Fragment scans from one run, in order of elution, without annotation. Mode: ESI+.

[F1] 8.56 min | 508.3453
135.113; 7,
142.026; 100,
159.115; 9,
203.182; 8,
229.194; 12,
367.329; 33,
368.318; 8,
369.337; 8,
490.328; 9,
508.338; 29

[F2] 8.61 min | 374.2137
106.065; 100,
107.066; 10,
188.008; 4,
216.026; 4,
315.146; 4,
337.294; 4,
340.225; 4,
364.711; 4,
372.328; 6,
374.212; 5

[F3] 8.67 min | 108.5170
82.997; 25,
86.025; 34,
87.004; 100,
96.009; 64,
97.956; 32,
100.137; 11

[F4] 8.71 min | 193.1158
97.101; 35,
135.044; 100,
135.113; 51,
147.115; 27,
152.937; 30,
164.975; 61,
167.022; 56,
168.965; 37,
170.005; 29,
171.000; 26

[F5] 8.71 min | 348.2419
83.086; 12,
97.064; 10,
112.028; 36,
121.100; 16,
209.035; 11,
230.138; 16,
247.204; 11,
293.183; 18,
329.198; 20,
348.242; 100

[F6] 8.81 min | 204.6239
83.085; 14,
111.118; 5,
118.969; 5,
121.098; 8,
131.001; 32,
149.012; 28,
167.019; 8,
184.112; 10,
193.116; 100,
202.118; 20

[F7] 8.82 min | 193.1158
81.071; 49,
95.085; 37,
129.957; 25,
135.042; 59,
149.007; 35,
150.939; 24,
152.932; 28,
155.976; 65,
177.107; 25,
193.113; 100

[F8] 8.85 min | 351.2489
87.102; 6,
184.075; 6,
195.072; 6,
231.136; 7,
232.149; 6,
246.233; 6,
349.139; 6,
349.181; 12,
349.252; 12,
351.245; 100

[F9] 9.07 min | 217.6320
95.084; 19,
131.000; 80,
135.115; 20,
149.011; 39,
151.146; 17,
167.023; 40,
183.117; 15,
192.118; 33,
197.120; 100,
206.124; 71

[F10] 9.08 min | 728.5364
131.002; 5,
337.201; 9,
374.261; 39,
374.757; 15,
375.260; 9,
377.266; 100,
378.269; 21,
551.395; 19,
551.899; 21,
552.404; 11

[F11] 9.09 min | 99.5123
79.021; 41,
86.992; 30,
87.003; 53,
88.003; 68,
92.002; 37,
92.947; 27,
96.011; 35,
97.008; 100,
98.007; 37

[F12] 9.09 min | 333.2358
131.000; 35,
197.990; 31,
259.121; 44,
273.139; 24,
301.216; 36,
301.723; 49,
310.224; 100,
310.731; 45,
311.178; 28,
311.227; 34

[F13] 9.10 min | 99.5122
78.001; 60,
87.003; 100,
88.003; 100,
89.005; 40,
89.949; 35,
96.007; 49

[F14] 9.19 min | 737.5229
245.226; 43,
263.235; 78,
335.165; 65,
378.270; 43,
382.243; 47,
383.245; 100,
383.746; 62,
384.242; 44,
560.383; 99,
560.888; 73

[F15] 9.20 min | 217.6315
81.070; 10,
97.103; 5,
100.989; 7,
112.993; 6,
131.000; 40,
149.011; 23,
167.023; 11,
197.118; 88,
202.159; 4,
206.123; 100

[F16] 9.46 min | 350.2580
112.028; 35,
121.031; 7,
131.002; 16,
149.011; 9,
223.046; 22,
231.139; 27,
295.192; 12,
313.200; 11,
331.215; 14,
350.257; 100

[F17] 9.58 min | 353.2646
90.057; 6,
184.074; 8,
204.208; 5,
253.039; 5,
313.203; 6,
329.100; 6,
329.156; 17,
331.149; 5,
351.256; 7,
353.265; 100

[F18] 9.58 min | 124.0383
115.958; 5,
124.038; 100

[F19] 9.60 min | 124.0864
80.049; 8,
107.057; 9,
115.964; 10,
124.084; 100

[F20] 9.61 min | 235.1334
83.081; 32,
113.059; 17,
137.967; 18,
164.982; 18,
167.984; 24,
174.987; 18,
187.999; 100,
190.000; 28,
191.990; 27,
193.998; 17

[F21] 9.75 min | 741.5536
265.253; 18,
379.281; 13,
380.283; 26,
381.287; 19,
384.259; 16,
385.259; 100,
385.761; 57,
386.259; 48,
386.761; 16,
413.217; 22

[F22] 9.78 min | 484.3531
191.110; 7,
225.168; 4,
262.163; 5,
321.277; 22,
322.281; 9,
443.118; 6,
481.359; 14,
482.283; 5,
482.366; 12,
484.352; 100

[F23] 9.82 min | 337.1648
167.002; 8,
174.988; 11,
179.014; 10,
185.012; 13,
189.006; 14,
225.040; 9,
322.270; 9,
335.153; 20,
335.211; 8,
337.166; 100

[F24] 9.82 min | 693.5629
185.011; 7,
189.005; 11,
203.019; 7,
337.167; 68,
338.169; 19,
339.161; 21,
340.159; 7,
413.216; 10,
691.450; 7,
693.562; 100

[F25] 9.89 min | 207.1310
79.056; 16,
90.969; 14,
109.103; 16,
151.072; 13,
161.962; 20,
166.096; 14,
168.978; 17,
178.108; 16,
198.127; 20,
207.131; 100

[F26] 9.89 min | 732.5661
376.274; 9,
376.775; 6,
379.280; 100,
380.282; 14,
554.416; 11,
554.918; 7

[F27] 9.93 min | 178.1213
118.066; 7,
119.049; 35,
135.924; 8,
136.033; 12,
137.925; 10,
138.079; 12,
144.979; 7,
154.114; 9,
171.952; 6,
178.118; 100

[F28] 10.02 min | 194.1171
107.056; 12,
121.092; 8,
135.043; 17,
135.116; 7,
135.965; 5,
172.973; 9,
175.082; 7,
190.960; 6,
192.138; 8,
194.114; 100

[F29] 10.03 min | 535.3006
119.086; 5,
120.089; 3,
123.115; 2,
142.024; 18,
397.384; 3,
398.391; 2,
497.275; 4,
532.352; 3,
533.391; 4,
535.302; 100

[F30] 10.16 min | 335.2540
113.061; 6,
224.150; 7,
260.024; 6,
302.163; 6,
303.991; 8,
315.211; 7,
333.157; 8,
333.188; 7,
333.269; 8,
335.253; 100

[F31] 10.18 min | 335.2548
91.052; 7,
119.087; 6,
149.017; 7,
176.154; 7,
196.142; 8,
274.151; 8,
297.210; 7,
310.701; 8,
319.291; 8,
335.255; 100

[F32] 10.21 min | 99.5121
87.001; 12,
96.509; 11,
97.008; 35,
99.513; 100

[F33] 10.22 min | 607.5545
135.114; 10,
179.179; 10,
203.179; 11,
205.191; 19,
233.227; 11,
259.241; 11,
369.350; 100,
370.355; 45,
387.364; 18,
604.415; 19

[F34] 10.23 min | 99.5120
83.998; 21,
88.004; 37,
89.002; 19,
97.010; 100,
97.076; 16,
98.011; 26

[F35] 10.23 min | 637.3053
147.115; 7,
260.993; 3,
337.022; 35,
338.029; 4,
393.083; 19,
469.117; 4,
525.181; 19,
581.245; 71,
582.245; 22,
637.305; 100

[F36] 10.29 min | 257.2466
97.101; 13,
101.061; 12,
109.099; 9,
121.080; 8,
121.101; 11,
149.136; 8,
187.089; 10,
188.113; 9,
219.207; 10,
257.245; 100

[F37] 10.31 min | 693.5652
150.059; 1,
184.076; 2,
340.019; 1,
353.265; 2,
403.167; 1,
690.479; 1,
691.403; 1,
691.491; 2,
691.588; 1,
693.565; 100

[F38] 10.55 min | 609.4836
121.097; 6,
184.064; 7,
327.226; 100,
328.235; 11,
336.150; 6,
606.403; 9,
606.444; 14,
606.552; 6,
607.397; 17,
607.438; 8

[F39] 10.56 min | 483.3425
237.220; 1,
368.984; 1,
386.021; 1,
388.952; 1,
423.095; 2,
434.389; 1,
440.091; 1,
480.319; 1,
481.363; 7,
483.343; 100

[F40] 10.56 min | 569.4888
115.086; 20,
223.202; 7,
337.283; 19,
338.295; 5,
355.291; 13,
356.289; 7,
551.496; 5,
553.413; 5,
567.387; 11,
569.490; 100

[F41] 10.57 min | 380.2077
140.983; 24,
174.993; 25,
189.007; 21,
195.099; 16,
221.083; 19,
237.115; 17,
339.179; 58,
340.187; 18,
357.191; 100,
378.272; 17

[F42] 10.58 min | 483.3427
126.982; 1,
164.123; 1,
257.921; 1,
330.235; 1,
440.122; 2,
471.998; 1,
480.349; 1,
481.273; 2,
481.371; 5,
483.343; 100

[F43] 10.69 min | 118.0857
116.972; 17,
117.961; 18,
118.012; 8,
118.085; 100

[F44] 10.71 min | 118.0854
76.935; 11,
118.087; 100

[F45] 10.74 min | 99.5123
87.986; 34,
88.007; 100,
97.006; 78,
97.134; 37

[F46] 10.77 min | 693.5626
115.036; 8,
132.103; 6,
159.096; 6,
184.071; 14,
546.825; 5,
551.505; 22,
552.504; 8,
691.457; 7,
691.520; 6,
693.561; 100

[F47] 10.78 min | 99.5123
77.933; 17,
93.000; 32,
97.009; 100,
97.106; 22

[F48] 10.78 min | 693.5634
177.161; 4,
355.261; 4,
373.250; 4,
391.285; 4,
551.505; 10,
690.497; 6,
691.415; 4,
691.463; 4,
691.511; 9,
693.562; 100

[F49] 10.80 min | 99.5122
88.004; 100,
89.004; 30,
97.011; 48,
97.027; 41

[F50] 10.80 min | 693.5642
124.119; 3,
184.072; 4,
353.268; 5,
366.166; 4,
551.496; 11,
552.516; 4,
690.513; 5,
691.445; 8,
691.531; 5,
693.566; 100

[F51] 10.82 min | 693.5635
184.075; 8,
199.148; 4,
353.271; 7,
413.216; 6,
454.144; 5,
551.502; 17,
552.503; 7,
674.021; 5,
691.441; 9,
693.567; 100

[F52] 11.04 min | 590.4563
124.008; 8,
279.230; 11,
295.121; 12,
308.129; 17,
322.145; 9,
350.171; 8,
352.257; 10,
421.260; 9,
587.419; 15,
590.460; 100

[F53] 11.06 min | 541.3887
147.122; 6,
234.089; 9,
234.128; 9,
235.126; 8,
326.327; 7,
450.268; 7,
539.327; 20,
539.362; 14,
539.419; 7,
541.382; 100

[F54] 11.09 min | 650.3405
138.055; 26,
144.061; 18,
186.075; 33,
264.270; 27,
278.996; 31,
366.139; 85,
647.379; 23,
647.443; 18,
648.428; 43,
650.342; 100

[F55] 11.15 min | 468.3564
109.089; 8,
157.120; 8,
186.062; 13,
284.828; 8,
305.279; 12,
443.254; 8,
453.814; 11,
465.380; 7,
466.334; 8,
468.355; 100

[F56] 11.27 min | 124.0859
115.960; 2,
124.086; 100

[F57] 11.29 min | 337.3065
83.087; 9,
112.988; 10,
123.035; 10,
165.972; 8,
226.989; 10,
281.081; 12,
284.200; 19,
295.144; 10,
319.705; 9,
337.309; 100

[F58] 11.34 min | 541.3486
175.113; 2,
211.120; 2,
220.182; 2,
332.136; 2,
334.045; 3,
485.289; 4,
486.290; 2,
539.335; 2,
539.378; 2,
541.349; 100

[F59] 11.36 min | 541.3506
235.067; 2,
256.265; 2,
467.301; 2,
485.276; 3,
486.278; 2,
524.976; 2,
538.373; 2,
538.535; 3,
539.341; 5,
541.350; 100

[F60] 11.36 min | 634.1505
225.042; 15,
226.040; 12,
301.055; 13,
373.098; 22,
374.097; 22,
538.517; 21,
539.520; 13,
616.467; 14,
632.506; 100,
634.150; 98

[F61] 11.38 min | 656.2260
195.083; 34,
263.247; 25,
285.015; 26,
318.204; 25,
347.213; 29,
526.470; 29,
580.334; 26,
652.862; 26,
654.464; 43,
656.228; 100

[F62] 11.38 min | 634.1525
301.062; 11,
357.064; 13,
373.097; 14,
374.095; 16,
538.513; 18,
539.522; 10,
616.476; 10,
631.472; 10,
632.504; 100,
634.155; 78

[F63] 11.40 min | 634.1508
202.120; 14,
227.046; 12,
337.170; 9,
374.095; 12,
538.515; 28,
616.483; 10,
631.405; 11,
631.460; 9,
632.503; 100,
634.150; 43

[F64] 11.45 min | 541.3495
126.052; 2,
175.074; 4,
233.077; 3,
234.084; 19,
235.093; 7,
236.092; 2,
498.844; 2,
538.523; 2,
539.369; 2,
541.349; 100

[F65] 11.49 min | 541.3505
121.058; 2,
175.075; 3,
234.084; 26,
235.095; 8,
253.102; 2,
330.251; 2,
377.240; 1,
523.340; 2,
539.402; 4,
541.349; 100

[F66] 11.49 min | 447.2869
159.119; 10,
165.091; 20,
187.035; 59,
189.040; 9,
330.842; 9,
379.153; 9,
427.347; 12,
429.366; 25,
437.732; 10,
447.286; 100

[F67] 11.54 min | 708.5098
383.142; 33,
439.200; 41,
495.265; 72,
496.269; 30,
551.328; 64,
607.388; 73,
608.395; 32,
663.450; 70,
664.456; 40,
708.511; 100

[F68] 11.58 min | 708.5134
184.072; 15,
439.203; 22,
495.267; 40,
496.274; 16,
551.330; 26,
607.387; 36,
608.391; 16,
663.455; 63,
664.457; 21,
708.512; 100

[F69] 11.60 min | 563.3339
252.265; 4,
264.266; 10,
294.274; 6,
307.262; 8,
310.312; 4,
548.539; 12,
560.477; 6,
561.396; 8,
561.486; 13,
563.332; 100

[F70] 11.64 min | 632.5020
123.120; 5,
202.123; 5,
338.179; 7,
349.172; 5,
354.204; 8,
495.439; 11,
538.513; 8,
616.471; 15,
617.477; 10,
632.501; 100

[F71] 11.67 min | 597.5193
115.085; 11,
133.111; 9,
337.285; 7,
338.269; 10,
352.275; 9,
355.293; 13,
373.292; 10,
594.483; 8,
595.432; 12,
597.521; 100

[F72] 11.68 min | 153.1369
96.894; 4,
153.138; 100

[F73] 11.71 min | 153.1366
124.086; 10,
125.957; 8,
153.137; 100

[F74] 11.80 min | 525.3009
205.120; 4,
285.248; 4,
369.200; 4,
468.237; 7,
469.237; 8,
471.261; 4,
500.229; 4,
522.600; 4,
523.384; 4,
525.302; 100

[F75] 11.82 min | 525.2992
143.074; 4,
202.093; 4,
216.020; 6,
411.148; 4,
468.238; 11,
469.239; 14,
470.235; 4,
485.380; 3,
505.426; 4,
525.299; 100

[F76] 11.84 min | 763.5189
98.071; 3,
101.071; 79,
102.071; 6,
184.072; 100,
185.077; 12,
186.079; 3,
759.568; 6,
760.584; 40,
761.592; 22

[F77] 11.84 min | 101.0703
88.501; 6,
101.071; 100

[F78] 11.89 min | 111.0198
78.998; 16,
88.006; 53,
89.002; 35,
97.009; 100,
98.006; 41,
100.012; 10,
106.017; 25,
107.012; 17,
108.013; 9,
109.019; 20

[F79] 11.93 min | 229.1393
90.974; 11,
103.964; 10,
119.978; 13,
136.097; 10,
164.960; 11,
181.988; 14,
188.111; 10,
190.085; 10,
203.081; 10,
229.139; 100

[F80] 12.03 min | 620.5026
202.120; 5,
203.121; 4,
299.257; 8,
576.439; 4,
604.474; 40,
605.474; 14,
617.407; 12,
617.476; 7,
618.459; 14,
620.504; 100

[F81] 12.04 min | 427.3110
125.093; 11,
163.150; 10,
182.096; 12,
220.870; 13,
241.295; 16,
392.729; 11,
425.245; 13,
425.280; 15,
425.355; 13,
427.307; 100

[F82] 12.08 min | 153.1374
98.065; 6,
153.138; 100

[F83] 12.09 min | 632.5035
202.122; 7,
217.194; 3,
324.164; 5,
349.177; 3,
350.179; 4,
366.207; 4,
616.459; 3,
629.468; 7,
630.483; 4,
632.504; 100

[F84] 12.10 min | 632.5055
202.121; 12,
324.162; 4,
338.175; 4,
349.176; 5,
366.205; 5,
541.466; 4,
616.478; 4,
629.478; 5,
630.463; 5,
632.503; 100

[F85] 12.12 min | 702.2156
223.059; 34,
225.042; 23,
297.084; 18,
299.060; 37,
355.070; 48,
356.068; 18,
371.100; 100,
372.101; 24,
373.099; 17,
445.123; 42

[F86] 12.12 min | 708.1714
184.071; 11,
285.009; 10,
299.062; 10,
356.074; 8,
357.070; 15,
371.092; 9,
374.101; 8,
495.257; 9,
705.515; 8,
708.172; 100

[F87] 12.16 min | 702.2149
223.063; 56,
285.008; 22,
299.061; 39,
355.066; 46,
359.033; 21,
371.099; 100,
372.097; 24,
429.092; 35,
445.117; 54,
699.517; 22

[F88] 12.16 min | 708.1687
184.072; 23,
297.079; 14,
301.056; 12,
356.067; 15,
551.326; 14,
571.476; 12,
705.444; 12,
705.525; 11,
705.573; 14,
708.168; 100

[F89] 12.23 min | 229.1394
119.068; 8,
141.979; 7,
145.954; 9,
146.077; 13,
156.066; 6,
171.089; 8,
184.860; 8,
184.892; 13,
200.971; 8,
229.138; 100

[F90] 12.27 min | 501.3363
148.051; 3,
219.180; 3,
277.029; 4,
347.142; 3,
442.302; 3,
445.709; 4,
456.266; 3,
467.294; 3,
499.300; 4,
501.336; 100

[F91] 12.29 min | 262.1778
82.944; 83,
117.977; 80,
123.043; 63,
220.837; 74,
220.864; 43,
230.861; 100,
232.852; 49,
237.882; 71,
252.907; 40

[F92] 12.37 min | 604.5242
243.205; 7,
279.233; 13,
324.206; 5,
490.383; 4,
568.486; 4,
585.488; 10,
601.483; 12,
602.445; 26,
602.488; 13,
604.530; 100

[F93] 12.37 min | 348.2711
106.063; 100,
107.068; 16,
119.087; 10,
162.134; 9,
255.025; 9,
280.169; 9,
281.947; 10,
288.235; 9,
312.172; 9,
330.214; 17

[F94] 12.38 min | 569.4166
87.097; 3,
123.040; 3,
180.111; 3,
216.171; 3,
262.151; 25,
263.151; 4,
566.467; 4,
566.540; 3,
567.393; 5,
569.418; 100

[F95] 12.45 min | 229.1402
115.960; 10,
147.953; 6,
148.067; 7,
168.136; 8,
172.082; 4,
173.099; 11,
200.126; 5,
229.140; 100

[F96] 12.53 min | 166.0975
107.058; 6,
124.084; 29,
125.066; 9,
166.094; 100

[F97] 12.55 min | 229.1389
141.987; 7,
147.090; 4,
148.084; 11,
165.973; 7,
176.086; 8,
184.886; 17,
187.980; 12,
189.112; 7,
212.807; 4,
229.138; 100

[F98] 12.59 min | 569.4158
201.084; 5,
280.265; 4,
290.186; 9,
329.244; 6,
413.262; 5,
548.539; 4,
566.425; 6,
567.413; 10,
567.495; 13,
569.417; 100

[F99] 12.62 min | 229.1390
109.075; 6,
133.977; 10,
148.095; 10,
150.065; 9,
163.070; 8,
184.888; 14,
204.101; 10,
211.124; 10,
229.142; 100

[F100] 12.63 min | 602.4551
279.228; 14,
322.144; 8,
323.151; 12,
489.392; 25,
490.398; 9,
585.493; 11,
587.498; 14,
599.468; 46,
600.462; 20,
602.459; 100

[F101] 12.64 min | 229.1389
74.953; 9,
90.977; 8,
92.915; 8,
116.974; 9,
145.952; 20,
164.964; 7,
173.085; 8,
184.887; 9,
211.120; 7,
229.140; 100

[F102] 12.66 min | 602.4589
323.152; 16,
348.161; 8,
390.201; 8,
404.218; 9,
489.386; 12,
516.343; 13,
587.510; 11,
599.464; 25,
600.453; 10,
602.454; 100

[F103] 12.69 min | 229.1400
117.950; 7,
119.971; 12,
125.130; 7,
130.088; 11,
142.051; 17,
142.946; 9,
163.965; 10,
186.988; 12,
188.138; 11,
229.137; 100

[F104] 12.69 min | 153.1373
152.078; 11,
152.123; 8,
153.075; 5,
153.109; 17,
153.138; 100

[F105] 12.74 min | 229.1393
93.070; 8,
145.956; 8,
149.070; 8,
186.969; 5,
204.986; 7,
229.140; 100

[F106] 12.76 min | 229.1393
119.973; 9,
124.083; 8,
141.978; 11,
163.965; 8,
186.985; 11,
189.125; 16,
190.899; 7,
212.128; 11,
213.925; 16,
229.138; 100

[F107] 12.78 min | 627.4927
115.085; 19,
116.071; 3,
365.319; 6,
383.327; 5,
384.327; 3,
401.334; 3,
625.479; 100,
625.548; 39,
627.493; 47

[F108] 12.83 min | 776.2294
223.061; 37,
225.042; 27,
285.010; 28,
299.060; 50,
355.069; 97,
356.071; 29,
359.025; 36,
371.096; 100,
372.099; 33,
445.121; 40

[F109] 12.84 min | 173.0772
130.062; 18,
151.948; 14,
162.961; 9,
169.951; 8,
173.076; 100

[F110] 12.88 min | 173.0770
99.114; 15,
130.062; 14,
151.938; 21,
173.078; 100

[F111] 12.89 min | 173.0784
109.102; 7,
115.124; 8,
130.151; 12,
173.075; 100

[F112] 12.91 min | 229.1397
118.949; 8,
129.974; 7,
141.981; 7,
163.964; 7,
164.969; 7,
186.987; 19,
188.102; 7,
189.109; 7,
227.117; 9,
229.140; 100

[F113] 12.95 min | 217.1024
90.977; 9,
133.936; 10,
146.033; 8,
148.086; 11,
170.171; 13,
174.950; 7,
217.102; 100

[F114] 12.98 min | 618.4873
308.130; 6,
575.431; 5,
600.442; 5,
601.476; 6,
602.457; 13,
603.451; 9,
615.469; 14,
615.577; 5,
616.475; 11,
618.486; 100

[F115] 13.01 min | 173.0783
130.062; 9,
133.928; 18,
144.078; 9,
173.078; 100

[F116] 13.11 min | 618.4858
308.122; 7,
336.156; 8,
434.266; 7,
602.448; 10,
604.466; 6,
615.456; 7,
615.515; 7,
615.574; 11,
616.582; 8,
618.487; 100

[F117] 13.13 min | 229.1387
80.947; 7,
90.977; 6,
119.975; 18,
129.965; 10,
146.957; 8,
149.067; 6,
163.961; 7,
181.971; 7,
186.978; 15,
229.140; 100

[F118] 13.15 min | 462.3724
223.134; 13,
251.129; 68,
252.132; 8,
264.136; 26,
265.138; 6,
266.156; 27,
267.153; 11,
432.320; 6,
459.353; 5,
462.371; 100

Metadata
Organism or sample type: Mus musculus
MS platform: maXis
Run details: extract: ethanol-water (9:1); health: obese only; antibiotics: none; material: feces; treatment: high-fat diet; genotype: wild type; time: 6 months; method: reverse phase C18, ESI positive, maXis Impact HD; strain: C57Bl/6
Project: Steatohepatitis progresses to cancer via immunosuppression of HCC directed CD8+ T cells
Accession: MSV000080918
